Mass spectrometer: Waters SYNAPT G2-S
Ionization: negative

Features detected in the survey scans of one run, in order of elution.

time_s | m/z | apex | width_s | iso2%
253 | 102.949 | 4.3e2 | 15 | -
253 | 524.844 | 4.1e2 | 25 | -
253 | 160.923 | 4.0e2 | 12 | -
255 | 594.846 | 7.4e2 | 11 | -
255 | 543.825 | 5.3e2 | 9 | -
255 | 384.871 | 5.2e2 | 22 | -
256 | 526.865 | 7.7e2 | 15 | -
256 | 231.123 | 5.5e2 | 6 | -
256 | 170.945 | 4.3e2 | 9 | -
257 | 255.085 | 1.5e3 | 95 | -
257 | 308.898 | 8.0e2 | 8 | -
257 | 176.960 | 5.4e2 | 50 | -
257 | 182.954 | 4.0e2 | 13 | -
258 | 245.139 | 1.1e3 | 52 | -
258 | 400.907 | 4.7e2 | 27 | -
258 | 664.794 | 4.0e2 | 17 | -
259 | 257.101 | 1.4e3 | 72 | -
259 | 417.843 | 6.1e2 | 70 | -
259 | 618.828 | 5.9e2 | 59 | -
259 | 858.800 | 5.8e2 | 45 | -
259 | 322.863 | 4.7e2 | 26 | -
260 | 546.831 | 5.2e2 | 25 | -
260 | 437.849 | 5.2e2 | 7 | -
261 | 800.780 | 7.4e2 | 11 | -
261 | 117.929 | 4.7e2 | 29 | -
262 | 738.799 | 6.7e2 | 8 | -
262 | 245.011 | 5.3e2 | 21 | -
262 | 533.833 | 4.5e2 | 8 | -
262 | 694.768 | 4.4e2 | 9 | -
263 | 187.098 | 1.3e3 | 71 | -
263 | 229.108 | 5.7e2 | 23 | -
263 | 732.783 | 5.7e2 | 9 | -
263 | 358.935 | 5.2e2 | 32 | -
263 | 565.801 | 4.4e2 | 9 | -
263 | 560.794 | 4.3e2 | 10 | -
263 | 702.998 | 4.2e2 | 11 | -
264 | 297.132 | 6.4e2 | 18 | -
264 | 520.865 | 6.3e2 | 17 | -
264 | 243.086 | 5.0e2 | 8 | -
264 | 262.927 | 4.2e2 | 13 | -
